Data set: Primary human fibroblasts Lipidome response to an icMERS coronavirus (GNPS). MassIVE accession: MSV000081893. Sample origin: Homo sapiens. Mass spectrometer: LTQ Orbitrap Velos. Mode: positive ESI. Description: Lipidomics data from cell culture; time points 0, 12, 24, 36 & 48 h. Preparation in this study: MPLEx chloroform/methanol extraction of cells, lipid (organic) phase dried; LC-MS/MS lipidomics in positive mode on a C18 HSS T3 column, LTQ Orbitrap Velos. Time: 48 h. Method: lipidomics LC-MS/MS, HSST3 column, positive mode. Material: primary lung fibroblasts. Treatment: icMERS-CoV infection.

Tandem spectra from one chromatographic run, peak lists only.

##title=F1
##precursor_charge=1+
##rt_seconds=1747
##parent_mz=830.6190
# m/e;Rel. Int.
309.293;1.5
311.331;57.6
312.196;1.2
355.411;1.5
443.444;4.8
487.541;1.2
503.343;2.3
725.799;1.3
769.877;1.5
812.839;8.6
813.725;100.0
814.468;2.8

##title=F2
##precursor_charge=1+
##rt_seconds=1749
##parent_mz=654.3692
# m/e;Rel. Int.
368.319;5.4
448.241;5.2
582.334;11.9
583.073;6.9
594.560;5.9
595.513;21.9
596.625;12.1
597.425;27.4
598.393;100.0
599.309;6.3
622.354;11.5
636.732;22.3
637.462;59.1
645.766;4.3

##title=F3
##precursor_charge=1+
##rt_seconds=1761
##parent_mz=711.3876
# m/e;Rel. Int.
109.101;3.3
118.122;100.0
123.116;7.1
133.086;3.7
184.074;4.2
235.896;3.4
255.232;10.0
281.132;3.8
309.277;7.0
327.382;3.4
368.837;3.6
623.317;3.6
638.345;5.5
653.335;57.0

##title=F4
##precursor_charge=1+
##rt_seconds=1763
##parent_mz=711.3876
# m/e;Rel. Int.
533.692;7.3
613.771;8.9
623.557;7.6
635.500;10.6
637.292;35.0
638.416;25.8
651.197;9.8
653.379;100.0
675.478;11.0
676.606;7.2
679.686;7.3
692.729;22.5
693.630;65.3
694.578;27.3

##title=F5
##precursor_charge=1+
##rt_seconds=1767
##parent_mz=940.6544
# m/e;Rel. Int.
199.146;45.6
227.188;100.0
228.199;3.1
331.293;4.9
359.360;3.4
459.436;3.8
487.477;5.8
503.420;3.7
531.591;3.7
566.252;30.0
905.734;2.7
921.979;2.9
923.031;10.2
923.789;40.1

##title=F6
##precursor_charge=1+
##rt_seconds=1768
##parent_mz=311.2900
# m/e;Rel. Int.
97.091;4.4
123.073;7.6
143.133;13.8
149.095;7.8
151.113;7.7
167.177;19.3
191.243;10.1
209.222;5.3
227.257;5.4
253.221;6.6
255.305;5.7
263.305;4.2
275.327;30.4
293.274;100.0

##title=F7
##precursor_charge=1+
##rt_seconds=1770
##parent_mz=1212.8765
# m/e;Rel. Int.
117.091;24.0
131.070;8.4
133.086;100.0
177.111;27.2
339.206;5.7
403.898;5.6
432.303;5.8
464.447;5.6
482.716;6.3
510.310;7.3
575.569;5.6
627.487;6.4
932.479;5.6
1160.476;13.8

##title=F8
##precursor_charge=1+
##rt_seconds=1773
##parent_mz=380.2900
# m/e;Rel. Int.
212.128;4.9
267.230;2.7
268.174;100.0
321.369;7.6
324.318;72.6
325.212;3.8
334.370;2.9
338.383;3.2
344.302;4.7
348.428;2.9
352.423;7.3
361.434;7.3
362.349;49.6
363.305;16.0

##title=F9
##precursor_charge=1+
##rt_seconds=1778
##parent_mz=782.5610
# m/e;Rel. Int.
184.158;1.8
311.369;20.5
571.573;1.3
599.728;1.9
722.646;1.5
723.625;14.6
724.591;1.1
747.714;2.6
752.688;1.5
763.896;1.3
764.849;10.6
765.696;100.0
766.536;1.1

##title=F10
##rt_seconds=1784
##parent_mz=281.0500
# m/e;Rel. Int.
83.107;5.5
109.096;9.5
123.141;13.1
165.181;10.3
179.221;7.1
183.205;4.9
206.214;8.9
207.219;26.2
221.160;13.3
224.915;27.7
235.209;16.1
245.239;13.5
263.264;100.0
264.262;11.9

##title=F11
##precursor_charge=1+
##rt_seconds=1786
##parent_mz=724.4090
# m/e;Rel. Int.
364.252;13.4
625.644;26.7
626.689;15.5
637.480;19.9
661.570;16.1
664.577;35.2
665.720;17.2
666.728;15.7
688.544;14.4
689.737;18.0
705.880;30.3
706.704;100.0
707.560;36.9
715.587;25.2

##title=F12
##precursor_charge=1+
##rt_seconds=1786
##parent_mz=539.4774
# m/e;Rel. Int.
149.044;88.9
151.041;35.0
167.054;27.5
184.073;39.5
281.051;25.2
282.051;38.1
283.047;53.9
284.048;40.5
299.061;59.0
300.061;90.1
301.058;100.0
302.058;82.9
417.034;37.8
418.034;87.3

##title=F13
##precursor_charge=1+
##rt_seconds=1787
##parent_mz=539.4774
# m/e;Rel. Int.
270.328;100.0
281.149;3.4
282.044;3.9
283.153;5.6
284.077;4.9
451.263;3.0
479.403;9.7
481.445;4.2
506.138;23.2
507.334;4.3
520.842;3.4
521.724;47.4
522.355;72.6
523.256;3.9

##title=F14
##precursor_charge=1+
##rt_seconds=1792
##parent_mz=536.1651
# m/e;Rel. Int.
149.044;50.8
167.055;14.9
221.084;9.2
223.063;10.2
225.042;3.6
239.094;6.3
281.050;60.2
299.061;100.0
326.965;4.7
341.017;8.9
344.975;21.2
355.069;2.8
359.027;16.2
415.035;46.4

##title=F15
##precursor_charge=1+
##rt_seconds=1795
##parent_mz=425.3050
# m/e;Rel. Int.
140.152;4.3
211.139;11.9
267.177;40.8
321.258;13.3
323.242;100.0
325.215;4.3
351.434;5.0
365.361;8.6
369.310;50.4
379.410;5.2
381.378;29.8
397.366;12.7
407.409;52.8
408.455;7.1

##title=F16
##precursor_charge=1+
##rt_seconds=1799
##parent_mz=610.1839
# m/e;Rel. Int.
149.045;16.2
167.055;4.2
221.084;23.7
225.042;2.9
239.094;16.0
266.998;4.0
281.051;12.8
285.009;28.6
299.061;21.4
344.976;4.7
355.069;100.0
400.984;11.3
415.036;10.0
418.994;7.3

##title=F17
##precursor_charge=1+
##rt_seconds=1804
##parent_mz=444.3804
# m/e;Rel. Int.
223.149;12.8
224.151;9.7
300.335;22.8
311.292;100.0
318.283;12.4
370.346;5.3
371.339;4.1
384.372;13.1
386.400;15.4
388.281;17.4
402.209;3.7
409.438;4.1
426.409;65.6
427.410;31.3

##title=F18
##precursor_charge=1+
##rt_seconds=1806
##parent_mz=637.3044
# m/e;Rel. Int.
147.116;1.2
337.023;2.8
353.187;0.9
363.171;0.6
393.085;10.0
449.148;2.4
469.117;1.2
525.178;5.1
581.240;14.3
637.303;100.0

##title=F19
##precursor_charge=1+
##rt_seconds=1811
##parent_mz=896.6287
# m/e;Rel. Int.
199.117;52.0
227.170;100.0
255.311;3.5
331.242;2.6
353.230;2.5
359.407;1.9
459.432;3.4
487.292;3.5
503.475;2.9
531.474;4.2
711.782;3.4
809.640;3.9
878.754;12.6
879.811;45.1

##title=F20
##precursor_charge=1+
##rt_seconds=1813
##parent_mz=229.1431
# m/e;Rel. Int.
114.122;1.4
129.166;1.4
135.145;1.3
137.127;1.5
169.178;3.6
171.125;1.1
176.158;26.5
183.137;1.7
187.223;2.0
194.219;89.7
195.070;1.9
211.225;27.9
212.195;100.0

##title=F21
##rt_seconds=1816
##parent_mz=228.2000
# m/e;Rel. Int.
109.090;2.4
111.129;1.5
129.116;1.4
175.163;35.7
193.189;89.2
210.248;14.6
211.216;100.0

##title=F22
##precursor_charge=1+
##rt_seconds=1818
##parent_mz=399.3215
# m/e;Rel. Int.
128.999;12.2
199.015;12.7
255.154;60.5
273.211;16.1
287.188;7.4
299.140;100.0
311.347;8.4
315.216;5.9
339.274;7.6
343.212;29.5
353.381;16.4
371.314;11.9
381.332;68.4
382.392;37.9

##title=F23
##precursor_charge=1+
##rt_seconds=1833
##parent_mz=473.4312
# m/e;Rel. Int.
341.193;6.5
347.303;12.7
361.377;10.4
385.362;6.3
413.384;12.1
414.338;8.7
415.407;11.8
417.250;71.7
427.358;7.3
431.394;7.7
437.332;6.8
445.495;10.7
455.440;100.0
456.405;27.7

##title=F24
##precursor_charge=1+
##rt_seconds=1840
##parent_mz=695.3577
# m/e;Rel. Int.
311.378;23.0
537.202;18.0
575.484;8.0
593.524;30.5
608.561;21.2
621.487;9.0
634.709;8.2
635.615;14.0
637.575;13.2
639.487;83.4
663.607;25.0
676.596;19.4
677.566;100.0
678.599;94.9

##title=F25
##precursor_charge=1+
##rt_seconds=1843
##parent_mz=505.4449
# m/e;Rel. Int.
108.044;2.3
109.101;1.5
123.117;1.6
127.072;3.2
140.107;8.4
239.197;7.4
266.172;2.4
281.195;56.7
321.275;1.5
351.322;22.5
393.320;58.3
433.400;3.8
490.421;2.2
505.445;100.0

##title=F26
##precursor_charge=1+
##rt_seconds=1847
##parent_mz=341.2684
# m/e;Rel. Int.
117.129;6.2
211.203;3.1
215.261;3.3
229.097;19.4
253.301;5.6
257.273;3.3
267.294;53.8
267.911;6.1
281.315;9.8
285.351;6.7
305.332;11.9
309.374;12.9
323.348;100.0
324.265;15.4

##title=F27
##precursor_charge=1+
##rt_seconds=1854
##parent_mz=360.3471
# m/e;Rel. Int.
97.095;10.1
99.102;13.9
113.129;5.9
115.039;100.0
123.162;5.5
151.165;7.0
191.158;10.3
192.160;5.3
304.317;11.8
305.113;22.1
319.206;6.1
342.310;28.2
343.285;36.7
360.345;67.8

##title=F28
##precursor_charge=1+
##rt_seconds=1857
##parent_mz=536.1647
# m/e;Rel. Int.
147.065;3.5
149.045;50.7
167.055;14.6
221.084;11.0
223.063;10.6
225.043;3.5
239.094;7.0
281.051;58.7
299.061;100.0
326.965;4.6
341.017;7.6
344.976;20.5
359.028;15.0
415.036;43.7

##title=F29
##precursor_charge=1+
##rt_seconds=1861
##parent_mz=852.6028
# m/e;Rel. Int.
199.103;62.2
227.149;100.0
228.060;1.5
255.185;3.3
271.260;1.6
331.239;1.5
459.327;3.3
487.430;5.4
503.438;2.4
765.546;5.7
794.791;2.5
833.694;2.0
834.852;11.8
835.706;48.7

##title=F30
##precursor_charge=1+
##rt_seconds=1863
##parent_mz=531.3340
# m/e;Rel. Int.
109.101;3.0
123.117;2.8
191.142;2.0
264.918;1.9
309.160;17.9
345.126;2.6
401.187;3.9
417.217;1.7
418.294;3.1
419.197;8.2
419.293;2.1
441.253;9.3
443.232;4.7
475.259;100.0

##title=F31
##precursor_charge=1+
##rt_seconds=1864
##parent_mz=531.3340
# m/e;Rel. Int.
418.412;3.4
419.362;2.6
441.284;3.1
446.273;2.5
457.257;3.3
471.416;5.4
473.382;5.8
475.300;100.0
485.496;2.6
512.654;3.9
513.449;23.3
514.422;3.4
521.921;3.1
522.715;3.9

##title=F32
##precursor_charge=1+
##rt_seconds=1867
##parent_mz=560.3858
# m/e;Rel. Int.
461.037;12.0
471.444;9.1
473.470;10.0
483.466;8.3
499.453;10.1
500.560;9.1
501.687;11.0
504.551;12.0
515.526;8.1
524.781;7.2
525.594;13.2
541.746;38.8
542.608;100.0
543.523;69.8

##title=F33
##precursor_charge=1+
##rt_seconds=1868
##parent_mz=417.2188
# m/e;Rel. Int.
291.299;1.1
301.181;1.0
305.115;5.1
319.137;6.5
357.310;1.7
359.412;1.1
361.181;100.0
362.118;3.9
363.234;11.8
375.209;9.1
398.313;2.9
399.417;11.5
400.337;2.2

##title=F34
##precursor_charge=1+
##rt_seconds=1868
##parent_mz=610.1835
# m/e;Rel. Int.
149.044;44.2
167.055;13.5
221.084;50.4
239.094;35.4
266.998;13.8
281.050;29.1
285.009;100.0
299.061;47.5
306.181;24.1
307.188;39.9
344.975;14.1
355.069;98.5
400.984;26.7
418.995;17.6

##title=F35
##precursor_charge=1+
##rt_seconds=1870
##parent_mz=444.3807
# m/e;Rel. Int.
109.101;18.9
205.122;4.0
217.122;5.1
296.331;12.0
300.325;43.8
311.293;100.0
315.195;5.1
317.222;4.9
318.227;6.4
325.304;6.6
325.334;4.6
426.336;41.8
426.429;21.7
427.339;99.8

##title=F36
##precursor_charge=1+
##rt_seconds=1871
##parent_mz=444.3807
# m/e;Rel. Int.
223.131;13.5
300.349;28.5
311.296;35.9
312.069;6.5
325.338;13.4
359.230;5.7
371.317;9.7
386.352;9.5
388.379;6.7
398.477;6.6
399.387;5.0
408.397;9.4
426.368;86.8
427.308;100.0

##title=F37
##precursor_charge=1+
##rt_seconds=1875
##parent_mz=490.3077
# m/e;Rel. Int.
361.349;4.5
401.257;5.6
402.151;7.7
416.389;5.5
430.335;9.2
431.379;5.4
434.391;13.8
439.312;4.7
455.389;10.5
471.741;10.3
472.429;100.0
473.400;54.4
481.248;4.7
481.979;12.0

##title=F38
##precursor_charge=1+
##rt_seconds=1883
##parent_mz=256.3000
# m/e;Rel. Int.
123.072;3.9
127.087;3.4
137.106;14.8
153.141;4.3
168.181;5.2
185.233;6.9
197.144;9.2
208.188;5.1
211.096;3.9
213.165;7.1
223.180;4.0
228.173;3.7
238.271;100.0
239.208;83.5

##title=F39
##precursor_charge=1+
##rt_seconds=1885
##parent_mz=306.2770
# m/e;Rel. Int.
152.122;1.5
166.185;6.2
179.124;1.6
193.130;1.9
222.194;3.4
232.261;2.1
236.145;4.0
252.092;2.0
262.233;1.7
263.136;3.0
278.085;3.4
288.308;17.2
289.268;4.4
306.278;100.0

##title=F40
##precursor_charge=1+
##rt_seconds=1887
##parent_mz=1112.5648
# m/e;Rel. Int.
338.031;43.3
592.436;73.9
795.667;51.0
828.444;52.1
830.988;35.8
995.541;38.6
1005.429;46.9
1052.897;51.9
1067.375;48.0
1076.879;40.9
1081.982;60.3
1094.462;82.3
1095.301;100.0
1096.057;90.7

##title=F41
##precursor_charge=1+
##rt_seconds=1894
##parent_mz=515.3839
# m/e;Rel. Int.
383.262;8.9
389.331;8.8
403.447;13.2
427.406;19.1
441.376;9.9
455.387;23.1
457.417;14.7
459.295;80.5
469.549;11.9
473.428;8.0
479.368;15.9
480.494;6.4
497.428;100.0
498.424;26.8

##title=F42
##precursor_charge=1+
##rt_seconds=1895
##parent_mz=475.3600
# m/e;Rel. Int.
109.101;5.6
123.116;3.3
133.086;10.0
195.137;22.1
196.141;14.2
306.095;4.1
307.099;4.6
325.309;9.9
326.313;13.4
361.157;3.6
362.159;28.1
363.161;43.7
418.221;26.6
419.224;100.0

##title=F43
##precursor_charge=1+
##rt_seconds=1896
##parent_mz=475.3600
# m/e;Rel. Int.
325.380;2.6
332.254;1.6
417.330;1.6
418.266;10.1
419.256;23.2
457.471;12.1
458.391;100.0
459.039;3.6

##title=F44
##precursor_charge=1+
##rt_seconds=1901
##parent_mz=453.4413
# m/e;Rel. Int.
191.158;13.0
233.195;32.2
327.362;5.4
351.279;4.9
379.326;7.4
393.326;11.8
395.465;5.2
397.276;18.9
409.387;4.8
411.407;8.1
417.423;8.7
421.442;9.1
435.394;100.0
436.380;30.9

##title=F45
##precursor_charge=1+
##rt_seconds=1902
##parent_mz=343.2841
# m/e;Rel. Int.
119.035;28.6
217.271;6.6
231.163;87.6
240.232;5.9
243.221;7.9
255.255;8.8
259.284;8.3
269.282;12.7
283.305;13.2
287.260;14.3
301.332;25.0
325.406;100.0
326.352;18.7
343.285;66.5

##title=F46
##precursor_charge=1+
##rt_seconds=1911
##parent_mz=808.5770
# m/e;Rel. Int.
95.085;1.5
99.044;2.0
111.044;2.3
155.070;1.0
171.137;1.4
184.073;19.3
199.168;100.0
227.200;99.9
255.232;1.8

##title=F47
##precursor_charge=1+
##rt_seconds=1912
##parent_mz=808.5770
# m/e;Rel. Int.
184.060;6.8
199.162;67.0
227.216;100.0
255.270;3.4
459.447;7.5
487.437;4.0
531.524;2.6
609.511;2.8
623.572;5.6
721.714;3.6
748.672;2.6
749.668;11.7
790.534;10.5
791.696;58.3

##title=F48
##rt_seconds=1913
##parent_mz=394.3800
# m/e;Rel. Int.
124.097;5.3
151.182;5.1
254.219;4.0
268.318;5.5
334.302;6.6
335.330;6.2
336.347;9.6
349.964;5.8
352.384;4.0
358.427;9.4
362.368;4.2
366.376;6.0
376.387;100.0
377.320;40.7

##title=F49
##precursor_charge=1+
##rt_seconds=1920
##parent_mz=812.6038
# m/e;Rel. Int.
95.085;3.0
109.101;1.8
110.021;2.4
120.966;9.0
133.085;1.1
171.137;9.2
184.073;7.6
199.168;100.0
207.997;24.5
227.200;98.0
255.231;9.8
605.547;3.7
627.530;1.0

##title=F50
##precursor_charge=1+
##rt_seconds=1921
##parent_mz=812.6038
# m/e;Rel. Int.
184.103;3.7
199.127;62.5
207.958;26.4
227.155;100.0
255.213;18.9
271.249;5.6
359.284;4.8
605.663;29.3
627.666;59.2
714.698;17.2
725.573;41.2
753.726;5.9
794.794;13.9
795.684;19.7

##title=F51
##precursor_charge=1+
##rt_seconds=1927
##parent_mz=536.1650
# m/e;Rel. Int.
149.045;52.8
167.055;15.3
221.084;10.5
223.063;9.9
225.042;3.9
239.094;6.9
281.051;60.7
299.061;100.0
326.965;5.1
341.017;8.4
344.976;21.1
359.028;15.5
415.036;45.3
503.105;2.8

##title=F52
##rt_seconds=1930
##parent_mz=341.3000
# m/e;Rel. Int.
95.092;6.9
97.095;8.8
109.133;6.5
123.094;7.4
153.199;6.8
155.089;7.1
170.138;14.0
187.194;6.9
228.232;31.2
267.283;16.4
281.318;7.2
285.271;41.3
305.331;7.0
323.323;100.0

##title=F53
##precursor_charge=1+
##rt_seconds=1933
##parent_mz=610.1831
# m/e;Rel. Int.
149.044;19.6
167.055;5.3
221.084;26.6
239.094;17.4
266.998;4.0
281.050;13.4
285.009;33.5
299.061;22.3
311.294;10.5
344.975;5.5
355.069;100.0
400.984;11.6
415.036;8.7
418.994;8.4

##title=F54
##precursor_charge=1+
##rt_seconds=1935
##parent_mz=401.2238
# m/e;Rel. Int.
203.141;2.6
257.280;2.2
289.248;3.3
301.372;2.4
309.318;2.1
311.349;31.9
317.352;2.3
345.244;100.0
346.191;9.0
359.368;3.1
373.432;2.7
383.446;40.2
384.369;9.0
392.954;2.6

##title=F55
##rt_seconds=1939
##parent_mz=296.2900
# m/e;Rel. Int.
97.099;51.5
125.133;49.5
142.161;10.3
166.202;7.7
167.191;9.5
171.208;7.9
184.229;71.8
185.004;7.0
212.205;60.6
226.229;100.0
236.185;28.5
251.210;15.8
278.240;53.4
279.339;30.6

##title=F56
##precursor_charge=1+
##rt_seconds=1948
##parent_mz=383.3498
# m/e;Rel. Int.
109.073;46.1
127.052;31.5
155.172;7.1
183.082;5.1
271.272;5.4
295.191;5.1
323.267;31.4
324.310;7.3
325.319;7.2
327.320;7.9
341.337;8.2
355.404;55.0
365.302;100.0
366.416;10.4

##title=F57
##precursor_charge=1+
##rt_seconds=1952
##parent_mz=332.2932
# m/e;Rel. Int.
135.081;9.2
165.182;5.2
179.226;5.8
248.278;6.9
254.199;8.7
287.212;6.2
290.341;47.6
297.189;20.2
314.346;100.0
315.197;83.5

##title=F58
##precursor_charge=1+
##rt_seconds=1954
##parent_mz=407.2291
# m/e;Rel. Int.
111.106;3.0
136.938;1.3
165.036;2.0
182.946;14.2
249.096;1.3
277.044;13.4
295.104;100.0
347.293;1.9
349.304;1.3
351.346;2.2
371.385;2.3
388.353;2.9
389.387;17.8

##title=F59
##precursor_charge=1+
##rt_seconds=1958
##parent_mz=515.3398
# m/e;Rel. Int.
97.097;1.1
106.883;1.4
123.116;1.2
232.278;1.1
345.142;1.3
347.141;4.0
385.191;4.4
403.202;22.2
441.254;34.4
459.264;100.0
461.889;1.1
497.317;3.1

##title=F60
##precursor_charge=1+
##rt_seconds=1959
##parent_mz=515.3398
# m/e;Rel. Int.
441.339;21.4
455.248;1.2
459.340;100.0
460.231;2.0
496.597;2.4
497.442;16.5

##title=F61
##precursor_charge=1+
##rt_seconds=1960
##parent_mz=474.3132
# m/e;Rel. Int.
95.085;2.2
97.101;1.6
109.101;2.5
123.081;1.4
151.148;1.5
195.138;17.6
306.125;10.7
325.309;100.0
361.156;1.9
362.187;81.3
417.253;1.8
418.252;21.0
456.420;4.0
474.314;1.6

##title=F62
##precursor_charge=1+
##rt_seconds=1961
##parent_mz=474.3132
# m/e;Rel. Int.
325.376;41.2
331.280;1.6
362.325;8.9
418.347;100.0
419.311;2.1
439.370;1.1
456.739;12.9
457.431;58.3

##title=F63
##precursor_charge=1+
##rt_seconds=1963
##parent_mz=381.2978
# m/e;Rel. Int.
123.066;4.3
137.149;1.3
193.224;1.5
309.356;1.3
321.341;2.1
323.319;1.3
325.340;1.9
335.288;2.8
345.316;4.3
349.332;3.8
362.398;2.5
363.328;26.0
364.407;1.7
381.301;100.0

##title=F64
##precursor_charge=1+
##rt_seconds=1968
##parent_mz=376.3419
# m/e;Rel. Int.
113.057;8.3
151.142;35.7
188.977;7.7
249.271;7.8
303.267;5.4
314.391;5.6
316.363;13.8
317.780;9.7
330.388;7.1
331.368;8.4
340.981;10.0
358.392;100.0
359.288;81.2
360.324;7.5

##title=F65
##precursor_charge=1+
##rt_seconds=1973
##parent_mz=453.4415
# m/e;Rel. Int.
327.284;10.7
379.293;9.0
393.443;22.2
395.467;4.7
397.212;11.5
407.482;8.5
411.393;5.5
417.455;17.6
421.507;4.8
425.523;7.3
435.401;100.0
436.416;34.7
438.474;6.3
444.477;8.9

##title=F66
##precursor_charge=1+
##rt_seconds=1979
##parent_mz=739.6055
# m/e;Rel. Int.
455.383;30.6
525.468;6.4
641.717;15.0
663.589;6.6
679.649;11.9
680.663;13.4
681.676;10.7
683.566;8.4
695.813;7.9
703.627;100.0
704.675;10.1
721.582;58.5
722.491;16.2
728.013;8.1

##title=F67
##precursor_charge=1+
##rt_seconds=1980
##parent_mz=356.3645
# m/e;Rel. Int.
209.180;4.2
267.193;15.6
268.250;24.6
269.157;14.4
283.301;5.8
286.327;6.8
298.353;11.8
312.356;8.7
314.391;5.0
320.284;8.1
321.225;8.8
325.351;15.6
328.392;18.1
339.356;100.0

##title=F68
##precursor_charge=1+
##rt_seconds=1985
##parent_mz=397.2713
# m/e;Rel. Int.
109.111;17.8
123.078;16.2
151.132;18.4
152.200;14.8
165.153;13.8
323.269;26.4
338.313;52.9
341.296;47.5
355.387;22.4
360.416;27.4
361.443;14.1
368.436;34.8
378.391;56.7
379.348;100.0

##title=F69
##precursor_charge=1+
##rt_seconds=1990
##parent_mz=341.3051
# m/e;Rel. Int.
81.028;10.0
83.073;7.5
95.082;15.7
97.085;16.0
109.045;15.6
111.048;13.2
123.094;14.3
137.081;12.2
151.098;5.5
165.199;5.3
179.153;3.3
249.239;14.2
267.245;50.1
285.259;100.0

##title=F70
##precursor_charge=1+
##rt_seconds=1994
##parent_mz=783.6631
# m/e;Rel. Int.
125.000;1.8
146.981;20.7
147.985;1.2
178.971;2.2
184.073;100.0
185.076;12.4
207.996;2.3
424.150;2.0
578.522;9.0
600.502;11.0
605.545;2.3
691.412;1.3
717.424;1.3
724.491;4.4

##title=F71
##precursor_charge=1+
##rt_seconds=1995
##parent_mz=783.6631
# m/e;Rel. Int.
184.109;12.4
499.386;9.1
600.619;11.1
707.658;9.2
709.587;7.2
717.637;9.1
723.494;19.1
724.605;100.0
725.614;13.9
735.452;5.1
739.613;5.2
747.521;14.1
765.642;36.9
766.702;11.0

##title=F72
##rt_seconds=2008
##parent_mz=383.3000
# m/e;Rel. Int.
323.263;15.7
324.291;5.6
327.267;4.2
354.403;86.6
355.428;100.0
365.427;40.9
366.256;4.4

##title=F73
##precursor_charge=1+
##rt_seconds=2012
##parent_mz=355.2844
# m/e;Rel. Int.
113.136;10.8
130.969;36.0
233.143;28.8
243.184;100.0
267.054;14.0
281.320;9.4
296.330;17.1
299.183;67.0
309.272;8.1
313.368;12.2
323.325;8.3
324.373;12.8
337.313;67.6
338.353;15.3

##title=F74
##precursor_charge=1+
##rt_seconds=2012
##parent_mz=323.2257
# m/e;Rel. Int.
95.085;1.7
97.101;1.3
109.101;2.0
111.117;0.8
123.117;2.0
137.132;1.1
151.147;0.5
304.299;0.8
305.282;0.8
323.225;100.0

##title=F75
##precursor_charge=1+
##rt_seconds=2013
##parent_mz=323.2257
# m/e;Rel. Int.
95.116;8.3
123.066;9.7
137.175;8.4
151.169;8.6
155.118;6.6
179.210;6.7
223.279;8.1
263.219;10.7
267.304;6.4
277.321;17.7
287.333;15.7
304.314;9.1
305.324;100.0
306.276;7.8

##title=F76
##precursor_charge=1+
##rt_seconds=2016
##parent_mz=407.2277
# m/e;Rel. Int.
165.122;1.7
182.984;10.3
249.159;2.6
277.077;17.8
295.109;100.0
295.877;4.5
305.356;1.4
347.290;2.7
349.393;2.9
351.313;3.1
365.364;1.5
388.410;5.6
389.402;24.1
390.158;1.5

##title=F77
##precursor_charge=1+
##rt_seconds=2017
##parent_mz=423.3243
# m/e;Rel. Int.
127.116;2.9
237.273;2.8
319.332;5.4
349.348;2.8
365.341;4.6
367.351;4.1
375.431;5.3
377.440;7.8
382.192;52.7
387.393;8.7
391.416;5.6
404.453;5.6
405.375;100.0
406.306;11.5

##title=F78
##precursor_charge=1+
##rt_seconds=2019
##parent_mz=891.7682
# m/e;Rel. Int.
491.368;10.9
607.541;100.0
608.240;17.5
732.157;8.2
793.658;7.7
804.619;15.0
815.723;7.8
831.828;15.7
833.721;11.2
846.064;17.5
846.767;8.2
867.361;8.2
873.656;58.0
874.566;31.7

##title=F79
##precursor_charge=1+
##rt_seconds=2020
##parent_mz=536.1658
# m/e;Rel. Int.
147.065;2.8
149.044;52.7
167.055;14.4
221.084;10.9
223.063;9.9
225.042;3.5
239.094;6.1
281.050;59.6
299.061;100.0
326.965;4.5
341.017;8.6
344.975;20.8
359.028;16.6
415.035;45.8

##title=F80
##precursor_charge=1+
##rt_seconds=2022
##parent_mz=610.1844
# m/e;Rel. Int.
149.044;16.0
167.055;4.6
221.084;24.0
239.094;16.1
266.998;3.4
281.050;12.6
285.009;26.4
299.061;20.8
344.975;4.4
355.069;100.0
400.984;10.0
415.036;9.5
418.995;7.3
489.055;2.5

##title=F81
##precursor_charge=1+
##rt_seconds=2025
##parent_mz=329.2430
# m/e;Rel. Int.
189.204;9.9
203.177;11.1
245.285;8.9
251.083;24.3
253.072;51.4
255.212;13.8
268.280;9.9
269.156;19.4
273.267;31.2
293.263;7.9
298.334;25.1
299.344;14.0
311.229;100.0
312.312;34.8

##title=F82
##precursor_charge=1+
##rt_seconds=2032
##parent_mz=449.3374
# m/e;Rel. Int.
305.370;4.2
323.323;3.4
361.442;4.1
389.357;14.7
391.423;24.5
393.258;26.1
403.465;6.5
405.395;3.5
413.335;11.8
417.467;4.8
430.347;8.8
431.428;100.0
432.405;12.3
433.101;4.2

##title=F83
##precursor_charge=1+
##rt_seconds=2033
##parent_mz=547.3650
# m/e;Rel. Int.
431.331;5.0
459.359;5.7
473.505;5.5
486.689;5.1
487.488;17.0
489.396;21.3
491.475;7.2
501.608;6.2
503.471;5.6
511.586;12.9
515.596;34.3
528.696;19.0
529.515;100.0
530.529;39.1

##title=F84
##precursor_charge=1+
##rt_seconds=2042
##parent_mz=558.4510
# m/e;Rel. Int.
440.664;6.4
497.345;7.9
498.346;17.2
499.453;7.3
500.407;19.1
513.482;8.7
515.417;6.1
522.475;6.9
523.486;16.6
536.266;6.7
539.582;8.1
540.534;77.6
541.442;100.0
549.695;7.5

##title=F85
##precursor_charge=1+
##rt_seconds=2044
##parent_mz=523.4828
# m/e;Rel. Int.
435.447;8.1
449.495;4.6
463.260;17.2
464.374;4.9
465.397;16.5
466.102;3.8
477.452;4.1
479.536;4.2
487.489;10.7
491.345;6.6
505.392;100.0
506.393;22.6
507.113;17.3
523.482;75.0

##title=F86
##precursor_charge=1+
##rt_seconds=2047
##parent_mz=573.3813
# m/e;Rel. Int.
287.304;12.0
335.360;6.6
446.194;6.3
485.474;8.6
497.423;10.5
513.556;10.9
515.462;16.4
517.511;7.0
529.606;6.8
537.533;10.2
554.521;22.0
555.539;100.0
556.589;18.8
564.191;6.9

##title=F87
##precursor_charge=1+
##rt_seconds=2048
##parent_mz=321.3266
# m/e;Rel. Int.
151.121;7.4
177.230;6.7
191.234;5.4
195.208;6.1
207.088;5.3
209.215;5.6
239.127;5.0
247.212;7.0
261.301;5.3
265.128;68.1
266.022;5.2
279.280;6.6
303.322;100.0
304.368;5.3

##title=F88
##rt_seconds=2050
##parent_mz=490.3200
# m/e;Rel. Int.
109.100;1.7
123.080;1.6
206.161;1.6
233.153;2.1
234.157;2.5
252.166;2.1
265.061;2.2
321.124;17.3
322.128;21.8
377.187;37.2
378.190;100.0
430.405;1.5
433.249;5.1
434.253;28.9

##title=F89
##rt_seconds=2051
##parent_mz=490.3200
# m/e;Rel. Int.
377.200;2.5
378.226;6.9
432.673;1.2
433.345;18.8
434.289;100.0
435.209;1.5
472.451;4.2
473.392;29.2

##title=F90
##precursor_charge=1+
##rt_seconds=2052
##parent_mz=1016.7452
# m/e;Rel. Int.
227.143;100.0
228.064;3.3
255.282;3.7
271.229;6.7
315.264;2.7
359.253;8.8
403.379;2.4
773.618;1.3
929.732;1.3
998.336;1.1
999.801;21.9

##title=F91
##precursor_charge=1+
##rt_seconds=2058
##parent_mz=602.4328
# m/e;Rel. Int.
270.333;10.3
415.385;11.3
515.346;89.9
517.251;9.7
542.366;14.1
543.354;14.0
544.511;18.9
546.477;10.3
566.510;10.6
567.457;22.0
570.552;10.8
583.581;37.5
584.518;100.0
585.472;83.1
